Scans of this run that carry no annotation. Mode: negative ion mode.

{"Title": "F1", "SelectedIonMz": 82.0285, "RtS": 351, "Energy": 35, "mz_values": [82.0285, 66.0085, 66.9580, 66.0166, 65.9974, 64.0181], "intensity_values": [1000, 113, 93, 76, 74, 61]}

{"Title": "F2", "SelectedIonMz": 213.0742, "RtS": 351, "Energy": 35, "mz_values": [213.0778, 64.9690, 149.1154, 63.9612, 147.0997, 142.0040, 141.0005, 93.0526, 136.0427, 92.0493, 157.0151, 156.0114, 137.0462, 65.9684, 148.1122, 146.0965, 66.9648], "intensity_values": [1000, 207, 117, 105, 69, 49, 40, 34, 31, 30, 18, 16, 15, 14, 13, 9, 6]}

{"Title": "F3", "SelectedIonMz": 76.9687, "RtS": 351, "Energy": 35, "mz_values": [76.9688, 59.9661, 59.9840], "intensity_values": [1000, 35, 6]}

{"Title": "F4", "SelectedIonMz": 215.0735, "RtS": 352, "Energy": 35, "mz_values": [215.0734, 66.9648, 149.1154, 65.9570, 147.0998, 143.9997, 93.0526, 144.0078, 138.0384, 142.9964, 159.0106, 92.0492, 171.1017, 139.0418, 158.0072, 153.0910, 171.0191, 136.0226, 93.0333, 93.9756, 64.9690], "intensity_values": [1000, 223, 117, 110, 76, 52, 47, 41, 37, 35, 31, 24, 18, 17, 15, 11, 11, 9, 8, 8, 7]}

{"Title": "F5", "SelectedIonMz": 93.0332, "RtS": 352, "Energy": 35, "mz_values": [93.0333, 73.0103, 65.0133, 74.9894, 65.9972, 65.0384, 70.0265, 80.9332], "intensity_values": [1000, 46, 27, 17, 16, 12, 7, 7]}

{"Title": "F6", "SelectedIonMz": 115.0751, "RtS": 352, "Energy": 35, "mz_values": [115.0752, 71.0490, 97.9302, 73.0395, 71.0125, 75.8814, 103.9482, 95.1110], "intensity_values": [1000, 134, 94, 93, 92, 48, 40, 38]}

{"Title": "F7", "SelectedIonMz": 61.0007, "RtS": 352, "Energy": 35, "mz_values": [60.9918], "intensity_values": [1000]}

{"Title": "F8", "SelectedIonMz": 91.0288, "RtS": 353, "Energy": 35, "mz_values": [91.0289, 74.9895, 50.0025, 59.9660, 75.9610, 59.0126, 87.0852, 87.9168, 75.8936, 83.0146], "intensity_values": [1000, 857, 249, 168, 144, 133, 52, 43, 43, 42]}

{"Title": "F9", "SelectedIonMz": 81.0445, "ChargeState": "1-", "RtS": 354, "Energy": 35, "mz_values": [81.0445, 65.0133, 64.0180], "intensity_values": [1000, 192, 45]}

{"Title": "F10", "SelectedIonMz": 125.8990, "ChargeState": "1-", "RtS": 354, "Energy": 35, "mz_values": [125.8986, 72.2123, 117.6581, 75.4574, 70.9475, 68.4729, 69.1504, 66.3068, 65.4761], "intensity_values": [1000, 38, 31, 30, 30, 28, 28, 28, 25]}

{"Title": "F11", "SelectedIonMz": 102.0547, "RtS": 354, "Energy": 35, "mz_values": [102.0548, 73.0282, 61.9871, 89.0864, 59.0607, 85.0612], "intensity_values": [1000, 779, 607, 59, 53, 52]}

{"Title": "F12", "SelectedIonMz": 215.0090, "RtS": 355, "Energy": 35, "mz_values": [215.0093, 66.9648, 149.1155, 65.9570, 147.0998, 143.9998, 144.0081, 93.0527, 142.9964, 92.0494, 138.0383, 159.0107, 139.0418, 158.0072, 171.0187, 171.1019, 64.9691, 94.0365, 63.9613, 136.0226, 137.0261, 148.9609], "intensity_values": [1000, 320, 229, 156, 112, 83, 66, 63, 55, 50, 41, 35, 31, 22, 18, 15, 15, 12, 12, 11, 10, 10]}

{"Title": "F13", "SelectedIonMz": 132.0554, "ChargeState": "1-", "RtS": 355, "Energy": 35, "mz_values": [91.0289, 132.0557, 67.0290, 105.0448, 77.0133, 93.0001, 65.0133], "intensity_values": [1000, 980, 747, 395, 345, 213, 132]}

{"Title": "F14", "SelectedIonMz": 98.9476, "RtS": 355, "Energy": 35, "mz_values": [98.9478, 82.9528, 60.0267, 69.0388], "intensity_values": [1000, 23, 7, 6]}

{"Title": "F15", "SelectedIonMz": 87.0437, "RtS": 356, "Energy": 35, "mz_values": [87.0438, 65.9209, 69.1815, 85.1396, 66.3315, 65.3013], "intensity_values": [1000, 35, 34, 34, 31, 30]}

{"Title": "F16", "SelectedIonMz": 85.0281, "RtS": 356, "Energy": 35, "mz_values": [85.0282, 68.9550, 62.8843, 52.0120], "intensity_values": [1000, 407, 70, 61]}

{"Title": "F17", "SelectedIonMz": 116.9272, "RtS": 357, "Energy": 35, "mz_values": [116.9273, 99.9245, 73.0283], "intensity_values": [1000, 184, 9]}

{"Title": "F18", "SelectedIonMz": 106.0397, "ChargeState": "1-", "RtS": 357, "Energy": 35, "mz_values": [106.0398, 65.0132, 64.0180, 59.9952, 79.0493], "intensity_values": [1000, 133, 112, 63, 7]}

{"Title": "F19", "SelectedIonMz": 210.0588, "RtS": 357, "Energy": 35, "mz_values": [210.0588, 141.0005, 156.0115, 61.9871, 64.9690, 63.9611, 92.0493, 183.0667], "intensity_values": [1000, 768, 613, 305, 133, 125, 92, 45]}

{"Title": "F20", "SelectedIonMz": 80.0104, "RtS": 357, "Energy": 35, "mz_values": [66.4633, 75.6944], "intensity_values": [1000, 922]}

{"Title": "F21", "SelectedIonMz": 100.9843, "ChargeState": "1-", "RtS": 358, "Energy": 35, "mz_values": [56.9946, 60.9918, 84.9498, 72.9982, 73.0252, 58.0285, 69.9625, 73.0395, 54.9608, 69.9650], "intensity_values": [1000, 755, 243, 228, 214, 213, 203, 183, 176, 161]}

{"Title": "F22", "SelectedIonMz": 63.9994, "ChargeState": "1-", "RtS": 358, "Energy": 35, "mz_values": [63.9994, 60.9920], "intensity_values": [1000, 34]}

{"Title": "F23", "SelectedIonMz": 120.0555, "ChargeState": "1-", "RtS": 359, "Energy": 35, "mz_values": [120.0555, 61.9871, 79.0288, 93.0332, 95.8997, 73.8851], "intensity_values": [1000, 118, 36, 34, 29, 27]}

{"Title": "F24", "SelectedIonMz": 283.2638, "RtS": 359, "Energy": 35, "mz_values": [283.2640], "intensity_values": [1000]}

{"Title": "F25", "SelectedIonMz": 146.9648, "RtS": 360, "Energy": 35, "mz_values": [61.9871], "intensity_values": [1000]}

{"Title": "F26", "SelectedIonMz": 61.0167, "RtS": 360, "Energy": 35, "mz_values": [60.9918], "intensity_values": [1000]}

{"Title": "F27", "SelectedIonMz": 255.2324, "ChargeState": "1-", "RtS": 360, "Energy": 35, "mz_values": [255.2327], "intensity_values": [1000]}

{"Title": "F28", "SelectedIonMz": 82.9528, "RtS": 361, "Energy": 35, "mz_values": [82.9529, 66.9580], "intensity_values": [1000, 51]}

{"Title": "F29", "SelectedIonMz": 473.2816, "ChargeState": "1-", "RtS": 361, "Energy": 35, "mz_values": [473.2823, 205.1592, 457.2512, 82.8731, 464.0829, 378.8014, 131.1499, 210.0939], "intensity_values": [1000, 69, 40, 9, 8, 8, 8, 8]}

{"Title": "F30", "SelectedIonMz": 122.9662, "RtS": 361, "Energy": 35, "mz_values": [81.0445, 56.9946, 59.9842, 96.0264, 101.9282, 65.0133], "intensity_values": [1000, 595, 210, 136, 133, 129]}

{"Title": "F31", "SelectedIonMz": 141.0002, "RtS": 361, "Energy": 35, "mz_values": [74.9925, 63.9612, 141.0005, 77.0532, 53.9359, 128.0064], "intensity_values": [1000, 315, 235, 44, 44, 40]}

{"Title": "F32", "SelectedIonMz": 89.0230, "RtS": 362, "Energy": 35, "mz_values": [89.0231, 71.0126, 87.0075, 75.9698], "intensity_values": [1000, 28, 15, 9]}

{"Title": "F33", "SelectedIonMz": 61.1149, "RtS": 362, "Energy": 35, "mz_values": [60.9918], "intensity_values": [1000]}

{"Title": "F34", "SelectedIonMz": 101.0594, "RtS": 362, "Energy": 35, "mz_values": [101.0595, 56.9945, 60.9919, 61.9871, 58.0286, 73.0282, 96.0246, 94.0456], "intensity_values": [1000, 305, 187, 152, 98, 90, 90, 57]}

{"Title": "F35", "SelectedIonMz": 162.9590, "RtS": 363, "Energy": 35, "mz_values": [56.9945, 122.9664, 140.9771, 121.0507, 61.9871, 162.9593, 136.0503, 82.0397, 101.0234], "intensity_values": [1000, 384, 318, 159, 130, 89, 36, 32, 31]}

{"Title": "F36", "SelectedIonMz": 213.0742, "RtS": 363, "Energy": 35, "mz_values": [213.0779, 64.9690, 149.1154, 63.9612, 147.0998, 142.0041, 141.0005, 93.0526, 92.0492, 136.0427, 157.0152, 137.0461, 148.1121, 156.0114, 65.9684, 146.0964, 66.9648], "intensity_values": [1000, 212, 122, 100, 74, 49, 33, 30, 30, 25, 21, 17, 16, 15, 13, 12, 9]}

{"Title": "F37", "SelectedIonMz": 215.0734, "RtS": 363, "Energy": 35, "mz_values": [215.0735, 66.9648, 149.1154, 65.9570, 147.0998, 143.9997, 144.0080, 92.0492, 142.9963, 93.0526, 138.0384, 159.0108, 158.0073, 139.0419, 172.0028, 171.0188, 171.1016, 64.9690, 114.9348], "intensity_values": [1000, 223, 132, 105, 83, 59, 45, 36, 34, 34, 24, 20, 18, 13, 10, 10, 9, 8, 8]}

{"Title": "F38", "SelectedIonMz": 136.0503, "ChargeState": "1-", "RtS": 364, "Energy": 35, "mz_values": [136.0507, 63.9612, 61.9872, 118.0400, 89.0135, 72.0952], "intensity_values": [1000, 817, 642, 596, 588, 535]}

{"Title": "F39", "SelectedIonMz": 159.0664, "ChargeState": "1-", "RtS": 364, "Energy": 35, "mz_values": [78.9176, 118.9408, 159.0656, 115.0753, 61.9871, 93.0526, 74.9925, 65.0133, 132.0555, 106.0397, 136.9517, 97.0645, 113.0957, 97.0279, 132.0195, 91.8743], "intensity_values": [1000, 430, 250, 176, 153, 129, 120, 119, 99, 83, 72, 64, 54, 49, 48, 45]}

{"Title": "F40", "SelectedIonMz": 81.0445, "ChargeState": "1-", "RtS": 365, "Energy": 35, "mz_values": [81.0445, 65.0133, 64.0180], "intensity_values": [1000, 199, 53]}

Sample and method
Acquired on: Q Exactive
Run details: run type: blank; method: HILIC negative mode DDA
Project: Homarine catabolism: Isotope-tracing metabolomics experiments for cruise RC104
